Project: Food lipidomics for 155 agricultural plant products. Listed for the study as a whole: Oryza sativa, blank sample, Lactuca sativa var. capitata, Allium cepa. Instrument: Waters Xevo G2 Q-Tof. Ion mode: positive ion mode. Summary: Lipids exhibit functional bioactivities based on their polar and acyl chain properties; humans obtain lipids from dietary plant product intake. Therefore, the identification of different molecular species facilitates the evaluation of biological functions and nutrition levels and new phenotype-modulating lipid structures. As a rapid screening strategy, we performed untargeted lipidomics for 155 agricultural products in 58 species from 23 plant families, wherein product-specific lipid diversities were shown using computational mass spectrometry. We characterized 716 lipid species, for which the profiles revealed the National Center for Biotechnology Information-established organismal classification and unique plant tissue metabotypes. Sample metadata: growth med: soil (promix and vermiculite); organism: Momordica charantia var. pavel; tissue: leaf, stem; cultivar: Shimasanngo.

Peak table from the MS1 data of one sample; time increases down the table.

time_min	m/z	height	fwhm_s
12.36	450.3437	3.5e2	3
12.36	972.9506	4.5e2	2
12.37	871.5709	5.3e2	4
12.37	129.0610	5.0e2	2
12.37	171.1533	4.0e2	2
12.37	338.3437	3.7e2	4
12.37	219.1762	3.4e2	2
12.38	695.4515	5.6e2	2
12.38	151.1270	4.2e2	3
12.38	970.9228	6.4e2	3
12.38	536.4364	4.6e2	4
12.39	114.0923	7.6e2	11
12.39	872.5915	4.6e2	2
12.39	693.4509	4.0e2	2
12.39	871.5491	3.6e2	2
12.40	871.5995	5.9e2	2
12.40	301.2119	5.3e2	1
12.40	170.1532	4.0e2	3
12.40	207.1627	3.7e2	2
12.40	142.1259	4.8e2	3
12.40	392.2731	4.5e2	2
12.40	137.1083	3.6e2	8
12.41	147.9318	1.2e3	9
12.41	427.3765	5.3e2	3
12.41	714.5058	5.4e2	4
12.43	190.9567	9.0e2	6
12.43	183.1478	7.1e2	3
12.43	688.4950	8.8e2	5
12.43	128.1074	1.1e3	5
12.44	171.1491	6.4e2	3
12.44	279.1639	3.6e2	2
12.46	188.9578	9.1e2	13
12.46	129.1039	6.1e2	3
12.46	693.4434	5.7e2	2
12.46	427.3712	4.9e2	6
12.46	199.1723	4.9e2	2
12.46	872.5816	3.4e2	4
12.47	149.9335	1.1e3	2
12.47	688.4831	8.5e2	2
12.47	690.5148	5.6e2	2
12.49	183.1484	5.9e2	5
12.49	171.1512	5.0e2	2
12.49	536.4361	4.8e2	3
12.49	871.5760	9.3e2	9
12.49	125.1079	8.1e2	3
12.50	714.5257	3.5e2	5
12.51	190.9586	9.1e2	6
12.51	872.5906	5.4e2	3
12.51	279.1636	4.2e2	3
12.52	392.2893	5.8e2	4
12.52	111.0945	1.1e3	2
12.52	188.9607	6.9e2	3
12.53	893.5319	4.7e2	2
12.53	149.0181	4.3e2	2
12.53	392.2971	5.0e2	1
12.53	894.5181	4.0e2	1
12.53	137.1057	3.4e2	2
12.54	147.9319	1.2e3	15
12.54	695.4557	3.8e2	2
12.54	170.1300	1.6e3	14
12.54	427.3738	8.8e2	4
12.54	199.1664	5.5e2	2
12.54	171.1509	5.3e2	4
12.54	142.1194	5.2e2	2
12.55	155.1171	8.2e2	6
12.55	207.1566	5.0e2	2
12.55	536.4337	4.4e2	4
12.55	139.1234	5.7e2	6
12.55	156.1367	3.4e2	12
12.55	167.0351	3.4e2	3
12.56	149.9316	1.2e3	9
12.56	871.5571	9.5e2	1
12.56	149.0237	8.6e2	6
12.56	756.5506	3.8e2	1
12.56	301.2143	5.6e2	2
12.56	112.1127	3.9e2	2
12.56	391.2847	1.6e3	5
12.56	183.1523	5.6e2	2
12.56	893.5399	5.2e2	4
12.58	190.9599	6.8e2	5
12.58	156.1404	4.4e2	1
12.58	693.4493	3.6e2	2
12.59	219.1726	4.0e2	2
12.60	139.1201	8.0e2	2
12.60	155.1206	5.2e2	1
12.60	710.4720	4.6e2	4
12.60	714.5005	5.4e2	3
12.61	688.4910	1.2e3	5
12.62	129.1033	5.4e2	4
12.62	717.4383	5.2e2	2
12.62	137.1076	5.7e2	2
12.63	183.1521	8.7e2	2
12.63	171.1482	8.2e2	4
12.63	712.4612	5.0e2	2
12.63	151.1208	6.8e2	2
12.63	114.0910	6.6e2	5
12.63	301.2153	4.0e2	2
12.63	715.4077	3.3e2	3
12.64	695.4650	4.2e2	6
12.64	142.1213	3.5e2	2
12.64	188.9591	1.0e3	12
12.66	391.2871	1.2e3	6
12.66	207.1583	4.0e2	2
12.66	693.4496	5.5e2	4
12.66	129.1002	4.1e2	3
12.67	142.1249	6.2e2	4
12.67	118.0883	4.5e2	5
12.67	207.1629	3.5e2	5
12.67	719.4480	5.3e2	2
12.67	712.5012	4.4e2	4
12.67	185.1581	4.2e2	2
12.67	392.2861	3.8e2	4
12.68	450.3479	6.0e2	2
12.68	392.2977	4.0e2	3
12.68	671.4676	3.4e2	2
12.68	391.2786	1.1e3	5
12.69	171.1548	4.1e2	2
12.70	149.0274	4.6e2	8
12.70	114.0947	6.9e2	11
12.71	129.1019	3.9e2	2
12.71	156.1414	3.5e2	5
12.71	190.9616	6.9e2	1
12.71	111.0941	9.3e2	6
12.71	183.1496	6.2e2	4
12.71	139.1261	5.7e2	3
12.72	671.4583	3.6e2	2
12.73	713.4880	4.7e2	4
12.73	171.1347	4.8e2	4
12.74	714.5007	7.9e2	5
12.74	712.4887	1.2e3	7
12.74	301.2159	4.9e2	3
12.75	129.1055	4.9e2	3
12.75	391.2844	1.1e3	2
12.75	149.9338	1.0e3	20
12.76	301.2074	4.4e2	2
12.76	139.1240	4.1e2	4
12.76	114.0915	3.7e2	2
12.77	170.1314	1.3e3	10
12.77	128.1078	6.7e2	3
12.77	689.4847	5.1e2	1
12.77	691.5261	3.6e2	2
12.77	111.0962	7.4e2	3
12.77	691.5045	4.7e2	1
12.78	142.1276	3.9e2	2
12.78	716.5231	4.9e2	2
12.79	710.4733	7.0e2	1
12.79	671.4684	3.4e2	2
12.79	671.4460	6.1e2	3
12.80	695.4471	4.5e2	2
12.80	713.4779	3.4e2	2
12.80	183.1550	3.6e2	2
12.81	129.1089	5.4e2	2
12.81	156.1394	3.4e2	3
12.81	690.5020	1.5e3	9
12.81	714.5003	8.2e2	6
12.81	693.4524	3.5e2	2
12.81	573.4793	3.4e2	2
12.82	575.5017	4.9e2	2
12.82	718.5282	3.6e2	3
12.83	671.4530	4.4e2	2
12.83	118.0887	4.4e2	2
12.84	190.9603	9.8e2	5
12.84	695.4645	3.6e2	2
12.84	207.1596	3.4e2	3
12.85	139.1282	3.3e2	4
12.85	712.4910	8.7e2	4
12.86	183.1508	4.8e2	4
12.86	149.0266	3.4e2	3
12.88	171.1503	6.5e2	4
12.88	691.5032	5.3e2	6
12.88	716.5119	4.9e2	2
12.88	695.4454	3.3e2	2
12.88	142.1267	4.3e2	1
12.89	188.9615	1.1e3	3
12.89	712.4891	8.6e2	2
12.89	128.1131	7.3e2	3
12.89	689.4866	6.3e2	5
12.89	190.9516	3.8e2	3
12.90	128.1093	7.7e2	6
12.92	688.4821	9.0e2	2
12.92	171.1537	5.2e2	2
12.92	200.0601	5.8e2	1
12.93	718.5240	4.1e2	2
12.93	716.5257	3.4e2	4
12.93	169.1360	7.8e2	5
12.94	186.0490	5.3e2	2
12.94	183.1381	4.9e2	2
12.94	188.9605	8.7e2	7
12.95	147.9371	8.1e2	6
12.95	151.1252	4.0e2	2
12.96	688.5049	6.8e2	2
12.96	125.1127	4.2e2	3
12.97	689.4994	6.2e2	4
12.97	147.9280	6.0e2	2
12.97	171.1509	5.9e2	6
12.97	258.1157	5.2e2	1
12.97	190.9573	4.5e2	2
12.98	146.1232	4.9e2	1
12.98	712.4988	3.6e2	3
12.98	190.9670	3.4e2	3
12.99	714.4863	3.9e2	4
12.99	712.4809	4.9e2	4
12.99	114.0953	3.6e2	2
13.00	170.1345	6.7e2	4
13.00	688.4895	7.5e2	5
13.00	118.0904	4.0e2	2
13.01	792.5682	9.4e2	2
13.01	111.0864	4.2e2	2
13.01	128.1107	3.4e2	3
13.03	170.1290	7.1e2	10
13.03	711.4807	3.6e2	3
13.04	186.0468	3.6e2	2
13.04	129.1054	4.9e2	3
13.04	200.0575	3.6e2	2
13.05	118.0866	3.5e2	4
13.06	171.1439	7.7e2	2
13.06	690.5141	4.0e2	4
13.08	149.9319	8.7e2	11
13.08	147.9348	8.2e2	3
13.08	714.5007	5.3e2	2
13.08	712.5037	3.8e2	3
13.09	690.5047	3.5e2	4
13.09	147.9317	9.6e2	12
13.09	207.1533	3.8e2	2
13.10	129.1034	3.8e2	4
13.11	712.4841	3.8e2	3
13.12	140.0020	3.5e2	2
13.12	171.1468	8.1e2	4
13.14	688.4995	3.8e2	2
13.14	197.1206	4.8e2	2
13.14	169.1365	4.1e2	4
13.16	139.1237	3.6e2	3
13.16	207.1627	3.3e2	2
13.16	149.9346	7.6e2	2
13.17	169.1340	4.6e2	3
13.18	188.9595	9.2e2	10
13.18	712.4903	6.5e2	1
13.19	111.0931	3.4e2	2
13.21	118.0878	4.2e2	1
13.22	169.1308	4.2e2	4
13.24	155.9748	3.3e2	4
13.25	171.1487	6.8e2	1
13.25	190.9549	5.5e2	2
13.25	688.4892	3.3e2	2
13.25	188.9566	6.3e2	3
13.26	205.0686	3.8e2	1
13.27	197.0066	4.0e2	2
13.28	688.5027	4.4e2	1
13.28	149.0225	3.4e2	1
13.29	190.9600	7.5e2	9
13.29	103.9581	4.4e2	7
13.30	146.9814	1.2e3	10
13.30	169.1367	4.7e2	2
13.30	111.0933	3.6e2	7
13.31	171.1500	8.3e2	2
13.34	147.9309	1.1e3	7
13.35	188.9546	6.2e2	2
13.36	188.9599	6.3e2	7
13.37	103.9558	3.6e2	3
13.39	114.0923	4.3e2	2
13.43	171.1479	7.8e2	5
13.44	147.9374	4.3e2	3
13.45	103.9541	4.8e2	2
13.46	111.0912	3.6e2	3
13.50	207.1565	3.6e2	2
13.50	170.1289	6.4e2	6
13.51	147.9323	9.1e2	17
13.52	190.9558	6.1e2	3
13.54	169.1349	4.0e2	4
13.55	128.1058	4.3e2	2
13.55	114.0925	3.7e2	2
13.56	103.9547	4.5e2	3
13.56	171.1505	8.5e2	5
13.57	188.9584	7.9e2	4
13.59	170.1251	6.0e2	1
13.59	118.0862	4.0e2	6
13.60	188.9575	8.2e2	2
13.62	169.1367	3.7e2	3
13.65	155.9753	3.6e2	1
13.65	171.1526	6.5e2	2
13.65	105.9498	3.4e2	1
13.67	170.1349	4.1e2	2
13.69	149.9328	1.1e3	5
13.70	171.1484	6.8e2	3
13.70	111.0920	5.6e2	4
13.73	122.0747	4.2e2	2
13.75	793.5564	7.0e2	2
13.77	169.1339	5.6e2	7
13.79	147.9315	8.7e2	5
13.79	170.1279	6.0e2	4
13.79	114.0894	4.8e2	1
13.80	198.1652	3.4e2	2
13.80	129.1010	3.3e2	5
13.81	169.1260	6.1e2	1
13.81	149.9317	1.2e3	13
13.81	188.9581	9.4e2	6
13.81	146.9814	6.1e2	4
13.83	196.9949	4.9e2	3
13.83	169.1342	4.7e2	1
13.85	217.1081	3.4e2	2
13.86	170.1301	6.7e2	5
13.87	113.0702	6.4e2	1
13.89	190.9609	5.3e2	4
13.89	190.9568	8.1e2	10
13.90	146.9791	7.3e2	4
13.91	147.9336	8.2e2	2
13.91	124.0830	4.1e2	2
13.93	146.9818	6.1e2	2
13.94	199.1666	3.5e2	2
13.95	147.9299	9.2e2	4
13.96	171.1490	1.0e3	14
13.97	207.1584	3.3e2	3
13.97	147.9328	7.3e2	2
13.97	197.0021	3.4e2	4
13.98	171.1504	8.2e2	1
13.98	103.9549	3.5e2	2
13.98	182.9884	5.3e2	1
13.99	228.1959	3.3e2	2
14.00	111.0915	4.6e2	2
14.01	149.9310	7.1e2	5
14.03	142.1199	6.0e2	2
14.03	111.0877	3.6e2	4
14.04	171.1471	8.1e2	4
14.04	144.9847	7.1e2	2
14.08	188.9588	8.5e2	7
14.08	155.9759	3.4e2	1
14.09	149.9340	7.7e2	2
14.09	146.9802	5.6e2	8
14.09	114.0897	3.9e2	2
14.09	207.1604	3.3e2	6
14.10	170.1253	8.0e2	2
14.10	111.0926	3.4e2	4
14.10	170.1289	5.4e2	13
14.11	171.1502	5.9e2	5
14.11	197.0002	3.6e2	5
14.11	155.0996	3.3e2	2
14.12	188.9577	7.5e2	7
14.13	169.1304	4.0e2	3
14.16	147.9306	1.0e3	3
14.18	146.9803	4.7e2	8
14.19	217.1059	5.2e2	3
14.21	171.1481	9.9e2	11
14.22	147.9310	1.2e3	4
14.23	188.9532	7.0e2	3
14.24	149.0232	3.4e2	2
14.24	149.9314	1.1e3	7
14.24	170.1321	6.1e2	2
14.26	111.0933	4.9e2	2
14.27	128.1080	4.2e2	2
14.27	251.1871	4.3e2	1
14.28	144.9772	4.5e2	2
14.28	188.9532	4.3e2	2
14.30	170.1258	7.4e2	2
14.30	136.0822	3.9e2	2
14.32	147.9278	7.2e2	2
14.32	146.9852	4.0e2	2
14.34	207.1570	3.3e2	2
14.36	215.0218	5.6e2	2
14.38	147.9302	1.1e3	7
14.38	171.1400	3.4e2	2
14.39	149.9301	1.1e3	11
14.42	171.1464	8.3e2	5
14.43	188.9571	7.5e2	10
14.43	155.9734	3.3e2	6
14.44	215.0263	4.5e2	1
14.45	188.9595	5.8e2	2
14.48	149.9330	8.8e2	2
